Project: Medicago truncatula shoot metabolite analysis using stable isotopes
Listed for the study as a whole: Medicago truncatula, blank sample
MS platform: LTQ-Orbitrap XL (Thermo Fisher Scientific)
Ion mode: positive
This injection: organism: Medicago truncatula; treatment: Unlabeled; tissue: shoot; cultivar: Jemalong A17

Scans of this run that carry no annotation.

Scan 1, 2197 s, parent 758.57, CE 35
Product m/z:
712.28,601.56,600.66,600.01,502.46
rel. int.:
40,265,999,504,41

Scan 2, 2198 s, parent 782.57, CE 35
Product m/z:
765.82,736.28,723.56,722.64,722.01,719.27,718.36,701.13,684.66,646.32,607.24,599.69,598.75,597.56,565.53,564.40,520.52,507.16,502.45,471.41,467.32
rel. int.:
84,58,697,999,773,59,51,102,40,64,52,67,159,110,100,47,200,48,163,64,56

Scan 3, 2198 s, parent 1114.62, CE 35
Product m/z:
1096.80,1095.99,1052.56,1032.39,1029.66,1028.90,1015.44,1014.54,968.36,952.23,906.58,904.82,888.55,806.46,788.67,744.43,743.52,726.56,709.59,631.79,629.62,529.52
rel. int.:
100,137,393,101,140,293,94,999,152,105,234,170,286,118,200,387,139,265,120,148,221,126

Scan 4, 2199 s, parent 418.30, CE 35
Product m/z:
373.17,355.21,337.28
rel. int.:
56,999,360

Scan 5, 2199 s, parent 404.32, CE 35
Product m/z:
359.22,358.42,342.30,341.26
rel. int.:
257,71,69,999

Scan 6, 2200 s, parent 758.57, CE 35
Product m/z:
601.53,600.55,599.80
rel. int.:
205,999,225

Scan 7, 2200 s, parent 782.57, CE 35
Product m/z:
764.49,737.44,736.77,735.89,723.40,722.34,697.48,599.71,598.56,585.94,577.72,565.60,529.38,520.53,502.50
rel. int.:
129,40,49,81,471,999,40,106,113,54,40,60,49,128,175

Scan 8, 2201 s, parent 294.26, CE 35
Product m/z:
249.06
rel. int.:
999

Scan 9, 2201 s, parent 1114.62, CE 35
Product m/z:
1072.84,1052.50,1051.81,1030.30,1016.65,1015.65,1014.55,1013.23,968.58,906.64,888.65,866.53,812.49,807.64,788.68,744.56,743.34,726.32,703.61,630.54,629.57,421.36
rel. int.:
115,880,307,186,230,396,999,202,169,440,242,405,117,218,652,797,412,139,302,294,211,154

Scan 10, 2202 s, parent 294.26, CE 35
Product m/z:
250.20,249.11
rel. int.:
52,999

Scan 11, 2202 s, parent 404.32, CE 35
Product m/z:
359.33,358.52,341.29
rel. int.:
167,43,999

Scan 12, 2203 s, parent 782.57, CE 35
Product m/z:
723.51,722.49,721.57,599.52,565.41,520.53,502.43,453.36
rel. int.:
342,999,151,81,116,113,210,66

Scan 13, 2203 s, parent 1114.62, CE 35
Product m/z:
1096.41,1052.51,1015.49,1014.50,1004.62,986.08,982.00,968.51,951.02,906.40,905.27,888.49,866.40,858.30,828.18,787.22,744.50,743.54,726.56,725.43,704.62,630.56
rel. int.:
363,249,300,999,130,186,135,447,164,329,203,766,380,235,144,159,344,157,390,236,239,203

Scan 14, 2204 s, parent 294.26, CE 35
Product m/z:
249.11
rel. int.:
999

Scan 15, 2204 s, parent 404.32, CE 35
Product m/z:
359.30,358.68,341.28
rel. int.:
161,63,999

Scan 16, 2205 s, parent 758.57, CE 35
Product m/z:
601.61,600.45
rel. int.:
182,999

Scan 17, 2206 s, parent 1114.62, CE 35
Product m/z:
1096.92,1095.99,1078.08,1054.99,1053.56,1052.56,1051.24,1014.72,1013.82,968.71,958.34,906.51,888.58,887.30,866.68,788.49,787.72,744.59,743.78,726.47,630.42,629.43
rel. int.:
164,251,205,302,252,999,173,997,223,678,226,315,605,155,258,290,180,311,548,265,208,280

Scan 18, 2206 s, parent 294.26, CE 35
Product m/z:
250.10,249.10
rel. int.:
49,999

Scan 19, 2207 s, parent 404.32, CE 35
Product m/z:
359.17,341.31
rel. int.:
181,999

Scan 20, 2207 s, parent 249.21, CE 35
Product m/z:
231.08,174.99,173.05,117.01,115.03,101.03
rel. int.:
58,48,999,107,291,54

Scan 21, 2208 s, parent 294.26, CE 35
Product m/z:
277.25,259.29,250.13,249.34
rel. int.:
241,55,999,321

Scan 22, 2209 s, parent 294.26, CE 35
Product m/z:
249.14
rel. int.:
999

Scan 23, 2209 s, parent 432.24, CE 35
Product m/z:
387.16,369.32,281.25,267.17
rel. int.:
999,85,97,43

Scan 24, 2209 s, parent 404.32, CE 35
Product m/z:
387.28,359.08,341.22,323.21
rel. int.:
50,225,999,43

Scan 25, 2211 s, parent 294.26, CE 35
Product m/z:
249.11
rel. int.:
999

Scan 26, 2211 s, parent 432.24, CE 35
Product m/z:
387.20,369.33,281.16,267.13
rel. int.:
999,72,85,53

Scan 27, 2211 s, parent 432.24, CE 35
Product m/z:
388.15,387.36,370.22,282.10,281.17
rel. int.:
999,227,96,69,56

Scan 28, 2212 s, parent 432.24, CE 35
Product m/z:
388.25,387.15,369.29,281.17,267.20
rel. int.:
170,999,66,109,43

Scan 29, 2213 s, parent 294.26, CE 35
Product m/z:
249.12
rel. int.:
999

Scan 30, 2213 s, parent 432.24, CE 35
Product m/z:
388.22,387.39,370.29,282.19,281.19
rel. int.:
999,261,78,58,56

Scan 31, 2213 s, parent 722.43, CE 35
Product m/z:
659.26,497.42,353.31,335.30,261.27,243.31
rel. int.:
75,376,999,400,427,220

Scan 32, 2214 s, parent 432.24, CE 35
Product m/z:
388.11,387.14,369.23,281.11,267.22
rel. int.:
157,999,63,100,47

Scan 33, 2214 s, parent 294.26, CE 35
Product m/z:
249.09
rel. int.:
999

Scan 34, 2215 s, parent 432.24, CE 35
Product m/z:
388.27,387.42,370.19,282.19,281.18
rel. int.:
999,384,69,72,73

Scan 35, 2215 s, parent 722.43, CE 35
Product m/z:
659.26,497.25,353.31,335.36,261.32,243.25
rel. int.:
69,360,999,394,378,230

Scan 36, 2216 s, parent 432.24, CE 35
Product m/z:
388.28,387.21,369.30,281.09,267.16
rel. int.:
111,999,67,87,42

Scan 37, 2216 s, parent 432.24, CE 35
Product m/z:
388.03,370.27,282.18,281.09
rel. int.:
999,49,52,42

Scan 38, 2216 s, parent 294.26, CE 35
Product m/z:
249.12
rel. int.:
999

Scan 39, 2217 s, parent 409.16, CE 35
Product m/z:
391.45,390.53,378.99,363.24,348.66,345.10,289.20
rel. int.:
85,123,121,213,59,61,999

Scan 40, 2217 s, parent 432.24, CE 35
Product m/z:
388.18,387.14,369.23,281.18,267.12
rel. int.:
175,999,64,91,50

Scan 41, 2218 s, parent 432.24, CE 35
Product m/z:
388.28,387.32,370.27,282.11,281.14
rel. int.:
999,188,72,62,48

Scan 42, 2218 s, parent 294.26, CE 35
Product m/z:
249.12
rel. int.:
999

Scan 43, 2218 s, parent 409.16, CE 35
Product m/z:
391.33,390.36,379.32,363.12,349.35,348.62,345.29,289.25
rel. int.:
183,191,99,72,55,58,54,999

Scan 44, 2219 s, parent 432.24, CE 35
Product m/z:
388.15,387.16,369.21,281.16,267.07
rel. int.:
140,999,71,101,48

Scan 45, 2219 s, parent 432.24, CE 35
Product m/z:
388.26,387.63,370.27,282.17,281.12,268.19
rel. int.:
999,672,81,88,82,51

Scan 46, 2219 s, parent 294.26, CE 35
Product m/z:
249.12
rel. int.:
999

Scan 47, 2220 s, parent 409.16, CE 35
Product m/z:
391.26,390.61,379.35,363.45,349.36,346.34,344.95,289.19
rel. int.:
129,156,63,101,64,44,80,999

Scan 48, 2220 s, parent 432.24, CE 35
Product m/z:
388.17,387.14,369.30,281.11,267.05
rel. int.:
177,999,65,94,54

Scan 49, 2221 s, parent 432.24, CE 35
Product m/z:
388.28,387.40,370.30,282.11,281.10
rel. int.:
999,305,71,59,56

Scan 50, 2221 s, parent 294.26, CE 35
Product m/z:
249.13
rel. int.:
999

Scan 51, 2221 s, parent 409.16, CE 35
Product m/z:
391.38,390.56,379.27,363.27,346.03,345.16,289.18,245.44,239.32
rel. int.:
111,185,82,204,41,120,999,61,51

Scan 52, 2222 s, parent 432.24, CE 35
Product m/z:
388.14,387.18,369.25,281.13,267.13
rel. int.:
131,999,76,92,45

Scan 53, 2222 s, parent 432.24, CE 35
Product m/z:
388.23,387.31,370.39,282.29,281.20
rel. int.:
999,298,40,53,52

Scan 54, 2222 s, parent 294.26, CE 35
Product m/z:
249.12
rel. int.:
999

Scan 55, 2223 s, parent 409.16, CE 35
Product m/z:
391.38,390.55,379.31,363.19,349.33,345.29,289.22,245.07
rel. int.:
114,167,114,169,42,103,999,56

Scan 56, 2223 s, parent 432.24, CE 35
Product m/z:
388.24,387.17,369.23,281.14,267.17,263.12
rel. int.:
146,999,65,83,46,40

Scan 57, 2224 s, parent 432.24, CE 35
Product m/z:
388.29,387.32,370.20,282.18,281.15
rel. int.:
999,365,73,75,64

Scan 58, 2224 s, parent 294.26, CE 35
Product m/z:
249.08
rel. int.:
999

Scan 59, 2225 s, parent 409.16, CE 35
Product m/z:
391.31,390.41,379.09,372.33,364.31,363.35,362.55,349.30,345.48,344.85,289.24
rel. int.:
277,441,94,41,42,296,44,42,136,144,999

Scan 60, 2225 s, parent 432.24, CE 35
Product m/z:
388.19,387.11,369.21,281.15,267.06
rel. int.:
163,999,67,106,52
